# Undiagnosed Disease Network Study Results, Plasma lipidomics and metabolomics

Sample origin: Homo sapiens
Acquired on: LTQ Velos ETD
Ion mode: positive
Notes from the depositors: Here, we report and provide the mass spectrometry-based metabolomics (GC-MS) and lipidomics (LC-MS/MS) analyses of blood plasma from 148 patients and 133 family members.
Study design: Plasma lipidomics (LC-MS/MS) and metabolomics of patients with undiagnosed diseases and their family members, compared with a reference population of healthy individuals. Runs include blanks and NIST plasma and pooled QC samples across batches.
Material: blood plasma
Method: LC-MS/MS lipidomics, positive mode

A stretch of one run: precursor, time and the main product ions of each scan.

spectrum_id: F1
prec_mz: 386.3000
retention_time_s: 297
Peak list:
369.2274; 999
368.2442; 300
341.2234; 217
351.2309; 115
323.3813; 77
326.2017; 66
256.1841; 46
309.3313; 41
END

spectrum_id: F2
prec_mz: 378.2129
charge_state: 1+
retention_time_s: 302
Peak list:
360.2742; 999
361.2094; 994
157.0664; 576
99.0361; 539
115.0880; 518
113.0410; 461
101.1082; 375
343.3340; 356
97.0377; 318
141.0763; 292
318.0977; 288
171.1455; 214
248.0778; 201
155.1175; 156
139.0965; 155
125.1031; 146
142.1761; 146
109.1054; 142
END

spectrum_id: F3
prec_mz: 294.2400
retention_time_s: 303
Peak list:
277.2041; 999
276.2969; 490
259.2020; 268
196.1947; 101
241.2182; 77
168.1274; 61
179.1416; 46
END

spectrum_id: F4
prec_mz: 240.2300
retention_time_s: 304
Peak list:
222.1534; 999
223.1395; 360
181.1141; 220
194.1555; 209
180.1278; 163
205.2261; 160
212.0979; 106
183.2009; 79
204.1901; 75
178.1448; 72
133.1194; 71
138.1642; 65
182.1858; 63
193.2152; 58
165.1878; 53
195.2418; 52
134.1293; 50
108.9994; 50
END

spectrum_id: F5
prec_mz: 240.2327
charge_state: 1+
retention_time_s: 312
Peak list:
222.1490; 999
223.1355; 754
181.1649; 297
205.2154; 235
194.2256; 142
182.2295; 138
195.0524; 130
204.1847; 126
212.2367; 106
180.1895; 99
196.2348; 76
124.1394; 66
134.0352; 58
199.2212; 52
166.1891; 51
133.1644; 48
153.1030; 41
END

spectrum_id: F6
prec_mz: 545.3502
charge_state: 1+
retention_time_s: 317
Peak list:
536.2897; 999
527.2354; 276
536.9443; 254
528.3100; 201
487.2386; 65
510.3714; 59
485.2501; 56
322.3774; 54
321.6617; 42
300.3025; 40
415.2926; 40
END

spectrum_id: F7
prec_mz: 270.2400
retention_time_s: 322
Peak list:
253.2272; 999
252.2766; 442
235.2485; 313
217.2165; 99
END

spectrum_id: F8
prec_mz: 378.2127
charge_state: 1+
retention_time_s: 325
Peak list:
360.2817; 999
361.2693; 930
97.0842; 384
157.0990; 380
113.0388; 372
123.1429; 314
343.2289; 273
111.0775; 246
101.0634; 237
248.2102; 235
262.2411; 228
318.2130; 217
320.3298; 168
125.1514; 167
342.0034; 150
159.0844; 133
143.1636; 129
289.3169; 129
END

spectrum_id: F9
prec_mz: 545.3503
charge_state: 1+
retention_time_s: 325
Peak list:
545.3511; 999
527.4112; 478
528.3294; 236
510.3669; 135
485.3272; 114
536.1904; 99
487.3516; 99
415.2964; 97
457.2487; 87
526.5278; 64
509.2575; 58
536.9679; 58
197.1109; 49
501.3393; 48
355.1276; 46
447.2585; 45
429.3468; 44
283.1586; 40
END

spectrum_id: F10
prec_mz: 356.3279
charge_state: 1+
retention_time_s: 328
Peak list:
338.2180; 999
339.1318; 951
296.1920; 479
311.1839; 289
310.2300; 211
256.2640; 188
268.2086; 170
251.1851; 135
255.1963; 118
298.2290; 116
278.1403; 109
297.1643; 109
211.1570; 105
321.1950; 104
314.2697; 103
257.9944; 98
262.2585; 94
172.2229; 94
END

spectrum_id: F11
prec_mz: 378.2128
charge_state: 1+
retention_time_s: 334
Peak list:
360.3510; 999
361.2731; 859
99.0324; 444
115.1301; 427
318.2368; 424
157.0695; 397
97.0779; 371
248.1340; 351
141.0835; 289
113.0651; 268
101.0923; 257
320.3585; 241
123.1090; 227
343.2076; 224
171.1490; 179
290.2053; 135
342.2053; 108
231.1785; 105
END

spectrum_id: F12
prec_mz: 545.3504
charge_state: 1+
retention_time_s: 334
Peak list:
273.2623; 999
272.2590; 634
274.2650; 528
END

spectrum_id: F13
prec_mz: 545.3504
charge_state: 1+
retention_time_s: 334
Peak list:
273.2760; 999
272.2716; 937
274.2581; 151
527.4280; 62
528.3091; 56
END

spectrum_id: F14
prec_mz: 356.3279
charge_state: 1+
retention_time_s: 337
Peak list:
338.1888; 999
339.1679; 952
296.1655; 223
297.1171; 195
311.2444; 186
255.1521; 151
258.0236; 151
256.2319; 144
321.2176; 125
320.2789; 120
318.2730; 113
295.2570; 109
347.8387; 104
293.0247; 100
268.2520; 100
199.0078; 98
240.1394; 92
297.9464; 91
END

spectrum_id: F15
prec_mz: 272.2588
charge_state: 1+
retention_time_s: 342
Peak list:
254.2682; 999
255.1800; 871
241.2496; 824
100.0711; 642
240.2920; 526
87.0740; 103
END

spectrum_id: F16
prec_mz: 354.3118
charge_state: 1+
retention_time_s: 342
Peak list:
336.2728; 999
337.2516; 583
103.1120; 551
175.0991; 226
296.1629; 169
294.2061; 159
310.0913; 157
163.0772; 122
211.1787; 121
308.2398; 106
291.2858; 91
241.2099; 87
281.2173; 80
244.8532; 80
255.2673; 76
322.3230; 76
274.1829; 73
208.1369; 72
END

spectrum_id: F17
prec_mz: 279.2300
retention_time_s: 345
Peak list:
261.2520; 999
127.1215; 517
135.1181; 377
243.2289; 249
153.1442; 215
233.2453; 166
109.1467; 130
137.1226; 122
123.1204; 108
179.1631; 95
95.1267; 90
165.1576; 71
195.1747; 69
151.1333; 63
209.1530; 62
223.1777; 56
169.1522; 55
262.2012; 54
END

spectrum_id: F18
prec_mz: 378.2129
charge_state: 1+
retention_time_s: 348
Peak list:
360.2885; 999
361.1891; 840
99.1188; 344
113.0424; 282
157.1488; 272
115.1308; 266
97.0618; 262
318.1221; 231
101.1359; 203
111.1465; 186
123.1236; 183
248.2636; 183
141.0932; 173
95.0925; 169
302.2739; 155
359.3587; 126
315.2174; 123
262.2234; 116
END

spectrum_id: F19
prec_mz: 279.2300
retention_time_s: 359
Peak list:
261.2175; 999
141.1204; 375
243.2073; 303
121.1297; 175
233.2354; 110
123.1161; 102
219.1914; 85
153.1082; 82
195.1338; 81
81.1166; 79
139.1425; 71
181.1475; 70
137.1416; 63
151.1276; 56
109.1257; 55
133.0995; 53
149.1365; 51
95.1048; 49
END

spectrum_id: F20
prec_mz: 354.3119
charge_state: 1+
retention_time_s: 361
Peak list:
336.2648; 999
337.2997; 781
294.3154; 653
175.2084; 408
103.1397; 341
318.3704; 268
296.3517; 252
309.2725; 250
319.1931; 227
290.2450; 219
209.1397; 194
218.0851; 188
255.2309; 171
154.0650; 159
327.2057; 158
283.1576; 153
323.0848; 146
225.2032; 134
END

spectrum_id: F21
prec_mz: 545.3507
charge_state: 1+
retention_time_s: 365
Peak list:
527.3734; 999
528.4135; 729
526.4187; 468
266.1844; 392
415.1914; 213
359.3079; 194
509.3474; 193
433.2838; 145
510.2331; 143
138.1261; 134
485.2692; 130
149.0871; 130
501.3716; 119
315.2039; 112
311.2102; 104
221.0859; 104
428.3621; 101
375.3607; 97
END

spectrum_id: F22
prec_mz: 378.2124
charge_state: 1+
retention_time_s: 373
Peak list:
361.2229; 999
360.3220; 943
99.0409; 342
141.0735; 324
157.0984; 295
113.1324; 283
248.1033; 280
318.3090; 242
195.1393; 229
123.1336; 223
343.3423; 219
111.1222; 204
231.1986; 176
171.1732; 147
95.1240; 122
280.2015; 121
342.4115; 121
287.1779; 120
END

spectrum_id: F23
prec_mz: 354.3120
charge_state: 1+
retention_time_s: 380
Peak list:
319.3123; 999
336.3214; 732
337.2844; 331
103.1177; 263
207.1675; 241
175.1721; 220
296.3531; 183
266.1967; 146
308.1602; 100
252.1359; 99
280.3041; 96
294.3117; 92
196.0278; 71
213.0718; 67
279.2096; 67
194.2014; 65
124.1509; 55
293.2224; 53
END

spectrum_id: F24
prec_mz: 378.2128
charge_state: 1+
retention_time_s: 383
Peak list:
361.2110; 999
360.3075; 914
115.0713; 514
99.0644; 407
157.0156; 359
248.1732; 335
318.3168; 273
113.1257; 249
141.1100; 246
343.2078; 213
101.1169; 198
111.0999; 189
95.0399; 168
123.1558; 167
139.1478; 134
137.1533; 116
342.3333; 116
142.1711; 112
END

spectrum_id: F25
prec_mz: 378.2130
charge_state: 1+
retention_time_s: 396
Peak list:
360.2755; 999
361.2100; 852
115.0794; 343
99.1332; 306
157.1544; 268
97.1337; 264
113.0875; 206
248.2377; 182
101.1339; 147
359.2515; 145
111.1442; 131
123.1525; 127
141.0794; 127
343.2595; 110
171.0996; 109
231.1451; 95
290.3127; 88
336.2992; 84
END

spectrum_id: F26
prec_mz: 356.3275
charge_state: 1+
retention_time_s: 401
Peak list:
320.2580; 999
338.3143; 300
339.2584; 283
227.1878; 96
255.0469; 53
154.8024; 52
321.2607; 50
256.0920; 47
310.2627; 47
283.2186; 47
198.9893; 40
END

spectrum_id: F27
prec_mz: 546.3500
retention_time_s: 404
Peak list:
184.0737; 999
104.1070; 410
546.3466; 380
185.0774; 316
186.0781; 190
105.1103; 128
528.3362; 110
527.3333; 53
END

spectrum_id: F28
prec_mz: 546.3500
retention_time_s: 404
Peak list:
527.4237; 999
528.3908; 565
184.0753; 275
529.3886; 260
185.0772; 83
END

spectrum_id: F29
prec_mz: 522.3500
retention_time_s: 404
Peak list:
184.0738; 999
185.0774; 383
186.0782; 278
522.3512; 94
104.1071; 42
END

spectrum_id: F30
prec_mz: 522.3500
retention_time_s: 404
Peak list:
504.3840; 999
184.0606; 642
185.0510; 308
186.0271; 199
503.6742; 199
505.2991; 52
END

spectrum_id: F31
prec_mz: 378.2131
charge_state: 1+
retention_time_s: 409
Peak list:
360.3613; 999
361.2190; 830
157.1367; 361
113.0228; 223
97.1124; 222
115.0505; 220
359.4454; 202
248.2214; 181
343.1977; 171
318.1520; 168
123.1465; 157
342.4108; 130
141.1154; 128
155.0667; 121
171.1398; 96
262.2494; 82
287.2352; 61
290.2566; 59
END

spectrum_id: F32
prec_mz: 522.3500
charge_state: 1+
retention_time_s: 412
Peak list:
504.3496; 999
503.3910; 356
184.0628; 227
185.0525; 90
186.0495; 52
502.3640; 45
END

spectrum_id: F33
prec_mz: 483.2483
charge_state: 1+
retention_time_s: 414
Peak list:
184.0738; 999
483.2497; 803
104.1071; 368
146.9822; 256
337.2747; 141
464.3147; 82
185.0773; 56
END

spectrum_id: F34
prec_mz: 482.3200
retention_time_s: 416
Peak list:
464.3115; 999
184.0658; 245
104.0787; 115
465.3434; 53
147.0769; 42
END

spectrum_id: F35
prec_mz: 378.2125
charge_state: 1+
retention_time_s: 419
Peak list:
361.2148; 999
360.3105; 914
99.0284; 505
157.0663; 387
113.0697; 325
115.1192; 314
141.1358; 290
123.0899; 289
359.3468; 204
343.2775; 198
101.1190; 185
248.3043; 175
318.2254; 156
155.1159; 156
231.0422; 148
95.1217; 141
342.3734; 136
137.0545; 117
END

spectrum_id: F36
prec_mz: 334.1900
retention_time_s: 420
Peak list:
317.1801; 999
316.2939; 726
101.0961; 274
169.0948; 258
215.2643; 244
157.0779; 201
99.0316; 194
115.1247; 183
171.1989; 165
109.1027; 160
167.1264; 149
299.2573; 148
149.1711; 147
111.0889; 134
306.3145; 123
298.3642; 121
229.0146; 120
274.2681; 103
END

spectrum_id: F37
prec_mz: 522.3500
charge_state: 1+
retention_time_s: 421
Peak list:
184.0738; 999
461.2052; 502
104.1070; 443
185.0775; 388
522.3477; 294
186.0782; 284
105.1103; 147
167.9800; 137
504.3360; 105
458.4080; 45
END

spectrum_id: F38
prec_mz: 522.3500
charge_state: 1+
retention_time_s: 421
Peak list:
504.3560; 999
461.2162; 276
503.4809; 204
184.0529; 169
185.0948; 79
186.0779; 44
END

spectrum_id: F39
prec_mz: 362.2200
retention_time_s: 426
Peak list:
345.1867; 999
302.2322; 905
151.0617; 202
327.0629; 184
99.1085; 154
157.1253; 145
97.0777; 142
123.0733; 129
115.1094; 121
113.0137; 114
101.0746; 101
260.2195; 84
133.0680; 82
215.1462; 80
316.1748; 79
141.1205; 74
317.2205; 67
152.1807; 64
END

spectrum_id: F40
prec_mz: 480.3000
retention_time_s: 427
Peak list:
462.2900; 999
461.3445; 464
339.3006; 207
338.3021; 172
337.3079; 81
460.4249; 60
END

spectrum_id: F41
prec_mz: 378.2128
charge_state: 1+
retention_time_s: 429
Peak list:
361.2364; 999
360.3186; 655
99.0449; 346
157.1167; 322
97.1270; 245
248.1980; 223
115.1394; 208
113.1082; 199
101.0547; 166
111.0508; 165
123.1444; 165
141.1369; 160
318.1970; 137
343.1711; 109
195.2002; 108
342.3051; 90
290.3634; 88
159.1040; 82
END

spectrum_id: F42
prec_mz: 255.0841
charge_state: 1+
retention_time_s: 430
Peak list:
237.1713; 999
195.0909; 514
209.0891; 196
219.1492; 192
167.1704; 150
213.0827; 113
123.1009; 80
227.2243; 78
191.2460; 60
197.1149; 52
181.0595; 49
199.2343; 46
238.2247; 43
END

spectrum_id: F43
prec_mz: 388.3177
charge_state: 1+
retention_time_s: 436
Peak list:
371.1746; 999
353.0113; 132
269.2657; 69
343.2982; 59
325.3982; 50
END

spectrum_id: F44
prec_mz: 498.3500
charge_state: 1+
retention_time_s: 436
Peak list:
184.0737; 999
185.0774; 442
186.0781; 324
104.1067; 46
END

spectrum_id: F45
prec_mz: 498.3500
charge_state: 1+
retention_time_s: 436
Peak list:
480.3762; 999
184.0567; 805
479.3464; 512
185.0915; 391
186.0542; 186
478.3232; 49
END

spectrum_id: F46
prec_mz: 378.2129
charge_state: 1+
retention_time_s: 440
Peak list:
361.2005; 999
360.2864; 988
157.0054; 374
99.0757; 365
97.0603; 280
115.1328; 278
318.1462; 264
248.1315; 237
113.0956; 212
101.0458; 208
359.4441; 207
343.1381; 182
141.0694; 176
195.1660; 164
123.0982; 148
332.3209; 141
111.0367; 133
155.1161; 112
END

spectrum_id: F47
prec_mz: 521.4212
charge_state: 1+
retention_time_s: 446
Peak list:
503.4282; 999
521.4274; 895
485.4052; 671
457.3945; 354
467.3786; 333
502.7033; 152
375.3455; 74
391.3484; 65
345.2926; 60
504.2786; 58
223.1607; 55
377.3363; 44
459.4196; 43
END

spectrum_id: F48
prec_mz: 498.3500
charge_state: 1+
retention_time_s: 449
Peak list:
184.0737; 999
104.1070; 369
185.0773; 348
186.0780; 159
498.3463; 135
105.1102; 104
480.3359; 58
479.3333; 55
END

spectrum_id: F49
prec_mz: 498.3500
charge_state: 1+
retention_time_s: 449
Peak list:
479.4095; 999
184.2032; 343
480.2149; 322
185.1080; 109
END

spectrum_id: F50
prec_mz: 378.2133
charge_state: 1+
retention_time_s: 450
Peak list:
361.3190; 999
360.3206; 786
99.0255; 297
157.1088; 211
115.0938; 205
343.3990; 155
123.0328; 122
101.1171; 120
141.0565; 116
95.1152; 103
113.0555; 99
248.1330; 98
111.1118; 95
195.2348; 92
252.2081; 72
137.0743; 68
127.1062; 54
249.2071; 53
END

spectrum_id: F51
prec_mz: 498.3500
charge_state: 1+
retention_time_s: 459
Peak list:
184.0739; 999
104.1071; 443
185.0776; 350
186.0783; 269
498.3470; 251
105.1104; 158
480.3367; 105
END

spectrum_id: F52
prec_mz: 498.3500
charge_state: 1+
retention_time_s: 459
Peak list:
479.4272; 999
480.3909; 949
184.0627; 350
185.0741; 124
104.1073; 99
186.0793; 56
478.4283; 55
END

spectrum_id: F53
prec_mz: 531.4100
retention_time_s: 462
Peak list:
184.0738; 999
104.1071; 443
531.4022; 428
185.0775; 324
186.0782; 170
105.1103; 120
513.3961; 119
512.3933; 96
END

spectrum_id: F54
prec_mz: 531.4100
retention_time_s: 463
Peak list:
512.4468; 999
513.4052; 463
184.0862; 273
531.4120; 148
185.0740; 74
END

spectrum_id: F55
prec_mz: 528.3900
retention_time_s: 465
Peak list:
184.0737; 999
104.1070; 413
528.3939; 360
510.3834; 111
END

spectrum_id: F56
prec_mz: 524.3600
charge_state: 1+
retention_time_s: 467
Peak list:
506.3787; 999
505.4156; 670
184.0524; 285
185.0746; 121
186.0696; 55
504.4349; 42
END

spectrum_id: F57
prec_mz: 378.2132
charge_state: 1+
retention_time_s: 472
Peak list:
361.2598; 999
360.2543; 576
195.1093; 216
99.0489; 209
115.0575; 200
157.1679; 175
318.2012; 129
113.0935; 120
248.1977; 119
343.2232; 111
101.0581; 101
97.0470; 101
123.1477; 99
141.1302; 94
359.3621; 81
111.1170; 79
125.1339; 63
155.1999; 62
END

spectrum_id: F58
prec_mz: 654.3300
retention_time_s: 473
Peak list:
581.2443; 999
654.3339; 928
637.3069; 849
598.2712; 578
369.1827; 312
525.1794; 164
184.0737; 94
542.2056; 93
313.1209; 47
393.0923; 42
END

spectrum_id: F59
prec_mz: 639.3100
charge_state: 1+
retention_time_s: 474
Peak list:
583.2504; 999
527.1879; 285
582.2476; 269
526.1849; 160
639.3130; 149
394.0905; 82
395.0927; 66
393.0873; 47
END

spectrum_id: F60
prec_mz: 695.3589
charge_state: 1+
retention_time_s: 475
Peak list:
686.7453; 999
657.1702; 184
677.6554; 179
637.5883; 125
565.3978; 98
635.6761; 88
659.2994; 74
421.3330; 65
379.3877; 65
577.5665; 65
687.5332; 62
651.3724; 59
597.8655; 54
655.5132; 53
658.1691; 53
495.3470; 53
688.3514; 48
367.3178; 48
END

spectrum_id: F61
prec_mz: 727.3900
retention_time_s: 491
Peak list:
669.3324; 999
613.2701; 437
727.3860; 264
670.3379; 175
369.1835; 136
557.2081; 58
614.2723; 57
END

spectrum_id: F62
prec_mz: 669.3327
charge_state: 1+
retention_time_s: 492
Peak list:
369.1835; 999
613.2708; 981
557.2083; 548
669.3331; 464
313.1208; 284
181.0265; 167
283.1103; 113
245.0945; 76
END

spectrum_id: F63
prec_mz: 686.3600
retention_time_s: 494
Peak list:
669.4354; 999
668.5261; 93
628.5888; 88
651.4851; 71
627.5302; 51
626.5721; 46
556.3389; 43
END

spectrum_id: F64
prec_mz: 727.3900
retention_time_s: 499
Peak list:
669.3320; 999
727.3849; 436
613.2694; 281
123.0422; 86
369.1862; 71
184.0734; 56
237.1105; 55
557.2014; 46
137.0580; 46
END

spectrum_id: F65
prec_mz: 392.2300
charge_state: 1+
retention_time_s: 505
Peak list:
375.3000; 999
374.3250; 498
357.2818; 225
149.1460; 177
280.2128; 139
279.1481; 134
157.1688; 130
373.3358; 128
99.0530; 122
332.2061; 121
123.1478; 96
97.0362; 88
329.2538; 78
115.0897; 76
111.0881; 66
266.3064; 64
341.2316; 58
307.1907; 54
END

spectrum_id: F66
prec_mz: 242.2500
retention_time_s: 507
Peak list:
224.1835; 999
225.2428; 618
182.0829; 182
184.1339; 181
200.0627; 152
196.2115; 134
214.2130; 116
102.0858; 113
207.1831; 99
111.1054; 93
183.1557; 86
223.2670; 83
198.0297; 76
199.0824; 64
186.2097; 57
179.1717; 53
123.0963; 49
122.1655; 47
END

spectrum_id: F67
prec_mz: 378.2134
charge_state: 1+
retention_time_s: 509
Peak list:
319.2262; 999
361.2368; 313
360.2910; 285
99.0732; 172
157.0538; 167
318.2546; 163
343.2444; 119
115.0345; 114
195.1165; 113
248.1864; 99
123.1141; 74
320.2536; 66
101.0749; 63
113.1552; 55
333.3125; 52
315.0503; 51
END

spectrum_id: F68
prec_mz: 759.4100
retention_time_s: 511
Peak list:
401.2094; 999
701.3596; 527
184.0738; 101
245.0944; 94
241.0633; 59
759.4086; 57
371.1977; 55
END

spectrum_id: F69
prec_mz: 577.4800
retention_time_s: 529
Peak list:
559.4987; 999
541.5013; 353
558.5342; 89
523.4869; 69
375.3627; 53
433.3585; 50
END

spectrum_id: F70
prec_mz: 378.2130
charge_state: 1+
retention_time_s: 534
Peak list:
361.2056; 999
360.2774; 768
248.2250; 548
157.1519; 412
113.0539; 371
99.1079; 368
115.1108; 311
318.2607; 293
123.1343; 289
97.0804; 282
343.2434; 280
359.4409; 253
111.1526; 193
195.1090; 191
141.0793; 187
101.1081; 142
171.1372; 131
315.2397; 118
END

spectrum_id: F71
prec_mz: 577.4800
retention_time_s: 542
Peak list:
559.5438; 999
541.5138; 343
523.5193; 90
279.2079; 84
558.7759; 81
375.3838; 58
419.4029; 57
391.3889; 55
435.3993; 49
433.4130; 47
END

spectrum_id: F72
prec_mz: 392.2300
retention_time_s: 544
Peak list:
375.1799; 999
374.2961; 617
112.9828; 268
357.2484; 235
373.3853; 232
279.1897; 215
157.0634; 206
195.1345; 199
280.1075; 193
149.0585; 190
99.0231; 181
150.1107; 135
329.2761; 135
97.0596; 127
262.1886; 115
123.0661; 113
332.2762; 102
115.1545; 102
END

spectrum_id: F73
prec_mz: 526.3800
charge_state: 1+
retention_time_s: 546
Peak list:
507.3765; 999
508.3446; 460
184.0613; 252
185.0482; 82
END

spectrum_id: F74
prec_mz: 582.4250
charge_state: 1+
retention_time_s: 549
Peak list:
524.3452; 999
565.4172; 837
283.2523; 186
564.3268; 115
526.2155; 58
END
